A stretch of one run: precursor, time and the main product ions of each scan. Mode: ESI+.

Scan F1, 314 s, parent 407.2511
95.0485 (22)
99.0454 (14)
121.0375 (78)
129.0910 (15)
135.1205 (27)
139.0588 (27)
151.0955 (15)
155.1445 (23)
159.1241 (16)
172.1338 (13)
191.1061 (16)
208.1171 (17)
237.1742 (24)
262.2344 (24)
273.1658 (18)
287.1701 (24)
300.1624 (22)
304.1432 (21)
337.1123 (13)
347.8434 (21)
353.2515 (15)
388.1879 (14)
389.2444 (17)
389.7209 (15)
390.2477 (12)
390.3019 (16)
403.2382 (18)
407.2525 (100)

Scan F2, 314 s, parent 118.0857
100.9438 (14)
118.0843 (100)

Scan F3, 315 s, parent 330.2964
83.9665 (38)
89.0601 (49)
97.0964 (58)
107.0967 (53)
123.1158 (59)
137.1245 (52)
149.0570 (100)
150.0710 (37)
229.2268 (37)
231.1420 (45)
239.2206 (36)
246.0734 (46)
264.2799 (44)
267.2415 (39)
271.1522 (60)
279.2278 (69)
282.1859 (38)
292.2489 (38)
293.2149 (41)
294.2841 (79)
295.2306 (39)
297.1426 (50)
297.2112 (42)
297.2523 (42)
299.1988 (51)
312.2712 (43)
313.2908 (51)
330.2961 (50)

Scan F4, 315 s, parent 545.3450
93.0684 (83)
114.0550 (70)
147.1194 (74)
167.1420 (70)
207.1031 (66)
211.0613 (80)
211.1219 (62)
220.1447 (100)
232.9347 (83)
239.0854 (67)
247.1692 (68)
254.0643 (76)
275.2034 (72)
279.1817 (70)
315.9884 (66)
364.2079 (71)
382.1329 (70)
395.1396 (68)
429.2558 (68)
430.2381 (63)
430.3000 (74)
455.3259 (76)
456.1450 (65)
474.3636 (67)
485.0833 (70)
491.3646 (70)
543.3162 (66)
543.3799 (70)

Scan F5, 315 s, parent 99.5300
79.0175 (60)
87.0046 (52)
88.0225 (100)

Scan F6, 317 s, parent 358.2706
91.0522 (68)
107.9666 (62)
113.0930 (67)
115.0814 (68)
126.0976 (55)
135.0765 (83)
151.1076 (73)
163.0778 (100)
163.1006 (75)
201.0935 (61)
201.8949 (57)
209.1851 (62)
211.1333 (90)
254.2289 (62)
277.2218 (63)
291.1011 (62)
298.0031 (62)
299.2088 (58)
305.2082 (55)
314.9112 (56)
320.1895 (55)
321.2041 (70)
321.2397 (100)
323.2184 (74)
323.2739 (87)
332.9385 (75)
339.2104 (54)
341.1830 (65)

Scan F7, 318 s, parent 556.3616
85.0978 (49)
90.0628 (47)
91.0541 (52)
95.0833 (60)
126.0932 (48)
144.1135 (55)
167.1418 (50)
168.8424 (42)
191.1499 (41)
201.1217 (52)
202.1069 (44)
203.1142 (49)
206.0686 (65)
207.1344 (52)
227.1232 (51)
231.1781 (100)
243.0699 (48)
260.2389 (45)
280.2554 (42)
304.9235 (55)
314.2484 (54)
371.2294 (63)
421.2507 (52)
502.3445 (45)
513.3110 (59)
541.2776 (48)
553.3150 (49)
554.3239 (65)

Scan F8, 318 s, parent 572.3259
101.0656 (60)
137.0941 (44)
140.0661 (100)
149.1007 (82)
161.0910 (69)
171.0764 (45)
181.1184 (63)
188.1303 (50)
197.1216 (65)
201.1415 (43)
212.1310 (42)
247.1689 (54)
286.1702 (57)
288.9175 (50)
323.2238 (44)
329.2164 (45)
333.2154 (53)
339.0969 (47)
345.0717 (46)
381.2494 (53)
395.2183 (45)
432.8683 (75)
447.3603 (47)
472.2958 (58)
517.2233 (49)
544.2510 (51)
555.3073 (48)
565.7936 (45)

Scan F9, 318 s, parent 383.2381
112.1165 (44)
135.1229 (40)
147.1074 (53)
162.0996 (49)
167.1086 (50)
168.1021 (36)
173.0872 (41)
228.1177 (42)
243.0455 (38)
244.1749 (37)
262.0833 (41)
275.0651 (38)
294.9229 (37)
295.1415 (45)
313.1714 (40)
314.0973 (51)
315.1940 (44)
315.2292 (39)
324.2545 (39)
330.2385 (34)
331.1676 (52)
335.9018 (33)
338.3217 (37)
340.1635 (41)
349.2057 (34)
356.0895 (35)
367.2630 (40)
381.2622 (100)

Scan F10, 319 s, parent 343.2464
101.0577 (66)
105.0341 (76)
109.1037 (54)
121.0988 (55)
122.0765 (65)
125.0931 (64)
129.0590 (65)
131.0910 (69)
162.9689 (81)
163.0729 (98)
164.0772 (76)
175.1333 (60)
175.1543 (66)
181.1214 (62)
187.1095 (55)
189.1053 (67)
191.1832 (100)
201.1587 (54)
209.1903 (93)
213.1546 (58)
227.1973 (62)
228.1978 (56)
229.1637 (69)
240.2379 (86)
279.1553 (55)
292.1879 (64)
303.0972 (72)
303.1942 (55)

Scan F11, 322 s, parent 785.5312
110.1026 (3)
193.1947 (3)
249.1701 (3)
268.2611 (100)
269.2675 (18)
269.3154 (3)
270.2658 (6)
270.8214 (3)
307.1841 (4)
370.2304 (3)
371.2502 (3)
371.3241 (57)
371.4209 (4)
372.3268 (22)
392.1339 (3)
393.3073 (5)
394.3032 (6)
429.2487 (4)
437.1925 (5)
447.8608 (3)
652.3975 (3)

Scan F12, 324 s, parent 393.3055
94.0680 (9)
95.0559 (10)
110.0898 (9)
112.0445 (9)
119.0832 (8)
126.0515 (20)
127.0591 (9)
129.0883 (8)
140.0716 (9)
149.0251 (13)
156.0717 (11)
239.1645 (10)
268.2627 (22)
268.3140 (14)
269.2605 (12)
280.1282 (11)
290.2391 (11)
290.2431 (15)
291.2598 (18)
292.2445 (9)
312.2350 (9)
330.7720 (8)
335.3032 (15)
336.3159 (19)
374.2836 (9)
374.8453 (9)
381.1917 (11)
393.3073 (100)

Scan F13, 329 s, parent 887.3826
146.0288 (25)
173.0841 (24)
177.1247 (19)
223.0948 (27)
248.1259 (21)
259.1557 (19)
269.1780 (21)
280.2683 (25)
292.1871 (24)
299.1603 (23)
329.3098 (21)
337.1335 (24)
345.2042 (23)
352.1941 (24)
373.8496 (20)
397.2359 (25)
405.3118 (20)
415.2089 (25)
433.1987 (21)
435.2742 (28)
503.2532 (21)
556.2908 (24)
587.2958 (20)
663.3029 (20)
740.2404 (27)
753.3655 (23)
883.9359 (23)
887.3900 (100)

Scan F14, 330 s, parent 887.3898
133.0806 (51)
140.0730 (38)
163.0546 (45)
166.0920 (52)
171.0969 (43)
191.1111 (45)
193.0756 (38)
205.1077 (62)
218.1048 (40)
243.1346 (76)
248.1258 (42)
297.0356 (50)
411.0711 (44)
444.2870 (46)
523.2211 (44)
525.3514 (42)
585.2931 (38)
591.3589 (42)
675.2494 (39)
703.2008 (45)
813.0046 (50)
850.2311 (64)
852.4178 (55)
871.5262 (41)
884.3257 (50)
884.5148 (68)
885.4559 (45)
887.3910 (100)

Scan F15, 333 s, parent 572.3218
85.0300 (24)
103.0559 (27)
118.1007 (23)
120.9550 (54)
125.0551 (22)
131.0840 (23)
135.0812 (20)
139.0845 (21)
160.1161 (20)
171.1284 (37)
176.0840 (26)
185.1457 (23)
210.1091 (27)
221.1101 (22)
225.1486 (26)
286.2005 (22)
289.1432 (100)
289.1798 (27)
290.1565 (22)
298.1747 (22)
307.1627 (22)
311.2145 (25)
325.2249 (24)
330.1735 (22)
347.1724 (21)
373.2661 (23)
411.1968 (25)
535.3371 (25)

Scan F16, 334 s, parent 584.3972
138.1039 (12)
149.0619 (10)
149.1007 (17)
149.1323 (11)
151.0807 (15)
177.1673 (12)
181.0917 (12)
191.1472 (19)
228.1324 (13)
259.1657 (10)
282.1890 (13)
284.1896 (100)
284.2249 (18)
285.1863 (18)
286.1668 (12)
286.1890 (12)
289.1485 (13)
297.1508 (14)
301.2182 (27)
302.2011 (12)
337.0975 (15)
341.1317 (12)
359.1793 (14)
407.2838 (10)
451.3384 (10)
471.2165 (10)
509.4494 (13)
544.8170 (12)

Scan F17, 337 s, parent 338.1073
95.0812 (12)
149.8564 (4)
193.0452 (5)
199.9138 (15)
220.1147 (14)
223.2432 (14)
224.7666 (7)
234.0855 (11)
288.2889 (6)
293.2039 (14)
295.1782 (8)
310.9405 (5)
317.2398 (18)
333.8636 (12)
333.9726 (12)
334.0162 (5)
338.1086 (100)

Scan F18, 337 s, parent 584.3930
107.0821 (13)
139.1147 (15)
161.1286 (13)
163.1105 (15)
182.1631 (18)
184.1216 (16)
190.9545 (13)
217.1488 (20)
225.1572 (17)
231.1324 (13)
239.1186 (21)
239.1555 (17)
249.1854 (22)
251.1852 (15)
271.2727 (17)
284.1891 (100)
284.7490 (17)
285.1842 (41)
286.1630 (18)
286.1918 (20)
293.2652 (14)
298.2052 (19)
299.2153 (15)
300.1513 (18)
421.4378 (14)
493.8607 (14)
536.3992 (18)
561.3613 (15)

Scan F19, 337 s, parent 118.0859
118.0840 (100)
118.1783 (4)
118.2236 (4)

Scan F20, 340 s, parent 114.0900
93.0396 (12)
114.0894 (100)

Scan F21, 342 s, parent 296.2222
107.0459 (72)
108.0882 (72)
133.0965 (82)
139.0724 (63)
149.0615 (36)
159.1286 (100)
161.1209 (62)
165.0916 (67)
167.0771 (22)
176.1152 (64)
185.1290 (58)
211.1357 (50)
215.1670 (83)
219.1776 (62)
224.1439 (75)
230.1932 (33)
235.1480 (83)
237.1581 (51)
263.1841 (72)
277.1682 (41)
278.0393 (53)
279.2373 (67)

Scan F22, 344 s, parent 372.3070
85.0261 (46)
123.0796 (40)
125.0914 (38)
130.0478 (37)
146.1079 (59)
163.0672 (52)
177.1007 (40)
188.1244 (66)
212.2087 (55)
217.1486 (37)
222.1098 (54)
255.2436 (51)
268.1936 (47)
268.2611 (44)
275.2448 (49)
307.1833 (46)
321.1570 (43)
332.9594 (39)
335.1358 (41)
335.2232 (45)
337.2836 (46)
339.2535 (44)
340.3308 (38)
350.2341 (52)
351.1425 (42)
355.2146 (48)
370.2601 (38)
372.3094 (100)

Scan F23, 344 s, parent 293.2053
211.9134 (5)
213.1538 (38)
249.1852 (45)
257.2133 (28)
261.1884 (52)
275.1794 (14)
277.2245 (29)
282.1749 (19)
283.0840 (38)
285.1749 (53)
293.2077 (100)

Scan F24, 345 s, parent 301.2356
97.0990 (43)
99.0429 (29)
99.0924 (38)
106.0230 (47)
117.0502 (100)
118.0516 (38)
119.0570 (38)
121.1004 (39)
123.1126 (36)
134.0591 (34)
151.1535 (36)
161.1258 (46)
179.0556 (29)
182.1358 (57)
183.1057 (50)
191.1849 (29)
200.1046 (43)
210.0824 (39)
226.2259 (41)
227.1777 (48)
240.2230 (48)
240.2507 (27)
255.9139 (38)
268.2682 (37)
271.1215 (36)
281.1670 (37)
282.2714 (41)
293.2101 (32)

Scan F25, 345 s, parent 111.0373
83.0451 (65)
97.0254 (100)
99.0102 (91)
100.0207 (100)

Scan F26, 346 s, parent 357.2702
83.0579 (80)
95.0831 (34)
97.0608 (42)
101.0714 (47)
107.0820 (36)
114.0929 (40)
129.0628 (67)
130.0491 (100)
131.0503 (63)
139.1146 (37)
147.0770 (88)
158.0796 (42)
175.1169 (39)
190.1229 (50)
193.1142 (46)
211.2040 (52)
213.1423 (35)
227.1211 (38)
239.1615 (35)
247.1434 (38)
261.2463 (46)
323.2732 (42)
339.3268 (44)
340.2528 (52)
341.2521 (37)
349.2453 (41)
355.2072 (37)
357.2701 (93)

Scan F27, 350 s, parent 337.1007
119.0813 (30)
135.1065 (30)
137.0591 (47)
139.0703 (43)
151.1075 (39)
154.0789 (27)
180.8910 (22)
188.1329 (17)
195.0837 (26)
207.0799 (35)
222.0776 (36)
226.8399 (18)
232.2007 (13)
232.8009 (9)
233.0527 (32)
239.2234 (37)
250.0148 (36)
279.1979 (20)
282.2422 (33)
293.1940 (27)
295.0862 (31)
297.9892 (31)
301.2202 (32)
302.1629 (41)
321.2431 (27)
321.2717 (18)
335.2032 (64)
337.0987 (100)

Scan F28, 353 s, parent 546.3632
87.0471 (62)
109.0204 (46)
133.0918 (75)
161.0983 (75)
165.0841 (50)
176.1154 (56)
177.0876 (49)
216.1773 (48)
220.8851 (67)
266.2116 (62)
267.1985 (45)
269.1714 (46)
331.2226 (44)
341.1898 (54)
373.2231 (43)
375.1959 (55)
405.2316 (50)
407.2711 (44)
413.2949 (48)
425.2949 (54)
478.2758 (48)
500.2072 (62)
517.3129 (51)
530.3709 (51)
531.3557 (46)
543.3785 (43)
544.3104 (49)
546.3637 (100)

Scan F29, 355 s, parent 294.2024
79.9409 (9)
93.0646 (83)
95.0853 (75)
97.0748 (100)
99.0830 (78)
100.9239 (38)
109.0975 (72)
139.1198 (82)
165.0616 (91)
190.1126 (94)
220.0415 (18)
221.1103 (74)
221.1310 (62)
225.0414 (85)
233.1958 (32)
258.2131 (40)
276.9111 (58)
277.2112 (78)
279.2150 (75)
292.7011 (25)

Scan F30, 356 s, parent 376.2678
91.0542 (35)
97.0994 (32)
124.0790 (32)
125.0982 (77)
151.0785 (36)
171.0999 (67)
171.1349 (40)
212.1429 (29)
217.1456 (63)
218.1524 (35)
251.2395 (29)
265.9075 (28)
270.1939 (40)
298.1339 (28)
309.2050 (30)
313.1931 (29)
316.1793 (25)
318.1832 (25)
321.2829 (41)
323.2528 (36)
329.2096 (31)
335.1625 (26)
341.2348 (28)
346.3140 (25)
351.1400 (25)
359.2464 (100)
359.3191 (33)
360.2391 (27)

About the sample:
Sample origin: Homo sapiens
Mass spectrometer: maXis
Study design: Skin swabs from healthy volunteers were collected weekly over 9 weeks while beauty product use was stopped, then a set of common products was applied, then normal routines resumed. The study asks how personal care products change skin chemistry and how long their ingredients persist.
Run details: material: skin swab, Face; method: C18 positive ESI, maXis Q-TOF; treatment: personal products resumed; time: week 9; clinical group: healthy
Data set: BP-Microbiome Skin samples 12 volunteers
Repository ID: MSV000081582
